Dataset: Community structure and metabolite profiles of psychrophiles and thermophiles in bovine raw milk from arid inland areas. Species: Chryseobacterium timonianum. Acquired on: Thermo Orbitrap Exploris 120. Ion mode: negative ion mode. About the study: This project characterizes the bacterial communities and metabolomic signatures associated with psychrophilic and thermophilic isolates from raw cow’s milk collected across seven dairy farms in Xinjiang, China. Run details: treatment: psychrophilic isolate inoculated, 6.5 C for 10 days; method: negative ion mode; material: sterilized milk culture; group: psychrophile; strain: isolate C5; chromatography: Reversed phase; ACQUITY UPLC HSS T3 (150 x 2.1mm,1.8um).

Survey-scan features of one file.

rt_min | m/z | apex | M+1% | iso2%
1.05 | 101.025 | 1.1e5 | - | -
1.05 | 232.925 | 4.6e4 | - | -
1.05 | 173.958 | 3.3e4 | - | -
1.05 | 468.907 | 2.5e4 | - | -
1.05 | 430.929 | 2.1e4 | - | -
1.05 | 273.884 | 1.5e5 | - | -
1.05 | 154.948 | 4.1e4 | - | -
1.06 | 351.861 | 2.8e4 | - | -
1.06 | 552.872 | 2.2e4 | - | -
1.06 | 258.024 | 2.0e4 | - | -
1.06 | 274.881 | 6.6e4 | - | -
1.06 | 378.919 | 3.5e4 | - | -
1.07 | 278.931 | 2.0e4 | - | -
1.07 | 241.034 | 2.9e4 | - | -
1.07 | 416.896 | 2.2e4 | - | -
1.08 | 350.861 | 9.4e4 | - | -
1.09 | 129.056 | 1.5e5 | - | -
1.09 | 218.964 | 6.7e4 | - | -
1.09 | 310.932 | 3.4e4 | - | -
1.10 | 362.942 | 3.7e4 | - | -
1.10 | 446.907 | 2.1e4 | - | -
1.10 | 112.004 | 2.0e4 | - | -
1.10 | 350.924 | 1.7e4 | - | -
1.11 | 137.036 | 1.3e5 | 13 | -
1.11 | 132.924 | 2.5e4 | - | -
1.11 | 151.027 | 2.1e4 | - | -
1.12 | 125.025 | 4.1e4 | - | -
1.12 | 129.056 | 1.6e5 | - | -
1.12 | 180.067 | 2.0e4 | - | -
1.12 | 125.098 | 1.8e4 | - | -
1.12 | 218.104 | 1.7e4 | - | -
1.12 | 143.072 | 1.6e4 | - | -
1.13 | 201.114 | 2.4e5 | 11 | -
1.13 | 187.062 | 1.4e5 | 9 | -
1.13 | 247.119 | 5.5e4 | - | -
1.13 | 144.067 | 5.2e4 | - | -
1.13 | 162.903 | 4.8e4 | - | -
1.13 | 185.082 | 4.5e4 | - | -
1.13 | 188.093 | 4.0e4 | - | -
1.13 | 209.046 | 3.9e4 | - | -
1.13 | 171.067 | 3.5e4 | - | -
1.13 | 164.900 | 3.3e4 | - | -
1.13 | 243.063 | 3.1e4 | - | -
1.13 | 203.093 | 3.0e4 | - | -
1.13 | 216.125 | 3.0e4 | - | -
1.13 | 208.062 | 2.8e4 | - | -
1.13 | 312.096 | 2.7e4 | - | -
1.13 | 259.119 | 2.6e4 | - | -
1.13 | 231.088 | 2.5e4 | - | -
1.13 | 273.066 | 2.1e4 | - | -
1.13 | 217.109 | 2.0e4 | - | -
1.13 | 400.108 | 1.9e4 | - | -
1.13 | 317.092 | 1.8e4 | - | -
1.13 | 229.109 | 1.7e4 | - | -
1.13 | 257.104 | 1.7e4 | - | -
1.13 | 233.104 | 1.7e4 | - | -
1.13 | 227.104 | 1.6e4 | - | -
1.13 | 279.039 | 1.6e4 | - | -
1.13 | 257.140 | 1.6e4 | - | -
1.13 | 286.040 | 1.2e5 | 14 | -
1.13 | 300.182 | 6.9e4 | 18 | -
1.13 | 301.000 | 5.7e4 | 20 | -
1.13 | 145.051 | 5.7e4 | - | -
1.13 | 172.098 | 4.2e4 | - | -
1.13 | 215.093 | 4.0e4 | - | -
1.13 | 134.048 | 3.7e4 | - | -
1.13 | 116.072 | 3.4e4 | - | -
1.13 | 243.124 | 3.2e4 | - | -
1.13 | 258.008 | 3.1e4 | - | -
1.13 | 254.102 | 3.0e4 | - | -
1.13 | 161.987 | 2.9e4 | - | -
1.13 | 245.104 | 2.2e4 | - | -
1.13 | 183.030 | 2.1e4 | - | -
1.13 | 246.135 | 2.0e4 | - | -
1.13 | 130.999 | 2.0e4 | - | -
1.13 | 131.072 | 2.0e4 | - | -
1.13 | 360.080 | 2.0e4 | - | -
1.13 | 241.120 | 1.9e4 | - | -
1.13 | 417.116 | 1.9e4 | - | -
1.13 | 199.098 | 1.8e4 | - | -
1.13 | 213.078 | 1.7e4 | - | -
1.13 | 231.124 | 1.7e4 | - | -
1.13 | 166.051 | 1.6e4 | - | -
1.13 | 241.109 | 1.6e4 | - | -
1.14 | 112.986 | 1.9e5 | - | -
1.14 | 129.020 | 3.8e4 | - | -
1.14 | 241.084 | 1.6e4 | - | -
1.15 | 182.046 | 9.2e4 | - | -
1.16 | 206.013 | 7.0e4 | - | -
1.16 | 111.045 | 1.9e4 | - | -
1.16 | 173.036 | 1.6e4 | - | -
1.16 | 192.060 | 2.2e4 | - | -
1.17 | 101.025 | 1.1e5 | - | -
1.17 | 225.018 | 4.8e4 | - | -
1.17 | 294.954 | 2.8e4 | - | -
1.17 | 337.016 | 1.9e4 | - | -
1.18 | 199.008 | 4.2e4 | - | -
1.20 | 155.010 | 2.2e4 | - | -
1.20 | 257.058 | 2.1e4 | - | -
1.20 | 117.929 | 1.5e5 | - | -
1.21 | 351.860 | 2.4e4 | - | -
1.21 | 112.986 | 2.1e5 | - | -
1.21 | 242.944 | 4.5e4 | - | -
1.21 | 226.967 | 4.2e4 | - | -
1.22 | 215.129 | 4.5e4 | 12 | -
1.24 | 117.929 | 1.6e5 | 10 | -
1.24 | 114.934 | 7.6e4 | - | -
1.24 | 295.083 | 3.1e4 | - | -
1.24 | 200.987 | 2.1e4 | - | -
1.25 | 424.912 | 2.0e4 | - | -
1.27 | 117.929 | 1.8e5 | - | -
1.29 | 181.992 | 3.1e4 | - | -
1.29 | 101.025 | 1.0e5 | - | -
1.30 | 117.929 | 1.6e5 | - | -
1.30 | 159.030 | 2.2e4 | - | -
1.30 | 202.109 | 2.3e4 | - | -
1.31 | 227.093 | 2.0e4 | - | -
1.31 | 164.036 | 1.8e4 | - | -
1.33 | 176.895 | 3.4e4 | - | -
1.33 | 398.987 | 1.8e4 | - | -
1.34 | 117.929 | 1.7e5 | - | -
1.34 | 347.012 | 7.5e4 | - | -
1.34 | 114.934 | 7.4e4 | - | -
1.34 | 210.932 | 4.9e4 | - | -
1.34 | 424.989 | 1.8e4 | - | -
1.35 | 101.025 | 1.0e5 | - | -
1.35 | 290.895 | 2.7e4 | - | -
1.36 | 194.897 | 4.3e4 | - | -
1.36 | 194.891 | 1.6e4 | - | -
1.37 | 129.056 | 1.2e5 | - | -
1.37 | 368.872 | 2.4e4 | - | -
1.37 | 383.009 | 1.7e4 | - | -
1.37 | 318.849 | 2.4e4 | - | -
1.38 | 192.067 | 1.1e5 | 14 | -
1.38 | 202.109 | 1.6e4 | - | -
1.38 | 117.929 | 1.7e5 | - | -
1.39 | 194.916 | 4.4e4 | - | -
1.39 | 197.904 | 3.0e4 | - | -
1.40 | 117.929 | 1.6e5 | - | -
1.41 | 101.025 | 1.0e5 | - | -
1.42 | 193.911 | 1.7e4 | - | -
1.42 | 196.911 | 7.3e4 | - | -
1.43 | 114.934 | 7.5e4 | - | -
1.43 | 242.874 | 6.3e4 | - | -
1.43 | 313.932 | 2.0e4 | - | -
1.43 | 240.871 | 1.5e5 | - | -
1.43 | 167.035 | 1.9e4 | - | -
1.47 | 118.927 | 4.7e4 | - | -
1.48 | 315.849 | 1.8e4 | - | -
1.48 | 286.913 | 2.6e4 | - | -
1.49 | 234.873 | 8.8e4 | - | -
1.49 | 236.871 | 6.1e4 | - | -
1.49 | 235.954 | 3.5e4 | - | -
1.50 | 112.955 | 1.6e4 | - | -
1.51 | 117.929 | 1.6e5 | - | -
1.51 | 237.872 | 1.1e5 | - | -
1.52 | 238.871 | 1.1e5 | - | -
1.52 | 208.935 | 1.0e5 | - | -
1.52 | 316.848 | 1.8e4 | - | -
1.52 | 356.925 | 3.1e4 | - | -
1.54 | 112.986 | 9.3e4 | - | -
1.54 | 200.130 | 1.8e4 | - | -
1.55 | 117.929 | 1.6e5 | - | -
1.56 | 194.918 | 3.9e4 | - | -
1.56 | 334.799 | 2.3e4 | - | -
1.56 | 119.035 | 2.1e4 | - | -
1.57 | 117.929 | 1.6e5 | - | -
1.57 | 340.797 | 3.6e4 | - | -
1.58 | 270.890 | 4.0e4 | - | -
1.59 | 239.872 | 6.8e4 | - | -
1.62 | 101.025 | 1.0e5 | - | -
1.63 | 400.764 | 1.6e4 | - | -
1.64 | 198.955 | 2.6e4 | - | -
1.64 | 137.025 | 1.2e5 | 9 | -
1.64 | 339.797 | 1.9e4 | - | -
1.64 | 227.130 | 1.7e4 | - | -
1.65 | 194.891 | 1.6e4 | - | -
1.65 | 338.796 | 2.7e4 | - | -
1.67 | 101.025 | 1.0e5 | - | -
1.67 | 342.799 | 1.7e4 | - | -
1.68 | 197.910 | 1.5e4 | - | -
1.68 | 273.892 | 9.7e4 | - | -
1.69 | 255.881 | 2.8e4 | - | -
1.70 | 101.025 | 9.5e4 | - | -
1.70 | 178.055 | 2.3e4 | - | -
1.71 | 171.013 | 2.4e4 | - | -
1.71 | 337.797 | 2.4e4 | - | -
1.72 | 117.929 | 1.5e5 | - | -
1.72 | 143.916 | 1.1e5 | - | -
1.73 | 198.033 | 1.1e5 | 13 | 35
1.74 | 275.889 | 1.6e4 | - | -
1.76 | 130.088 | 5.4e4 | - | -
1.76 | 114.934 | 6.9e4 | - | -
1.77 | 101.025 | 1.1e5 | - | -
1.78 | 130.088 | 5.8e4 | - | -
1.83 | 194.918 | 3.2e4 | - | -
1.84 | 196.011 | 1.8e4 | - | -
1.86 | 117.929 | 1.3e5 | - | -
1.86 | 294.832 | 2.6e4 | - | -
1.89 | 274.891 | 2.5e4 | - | -
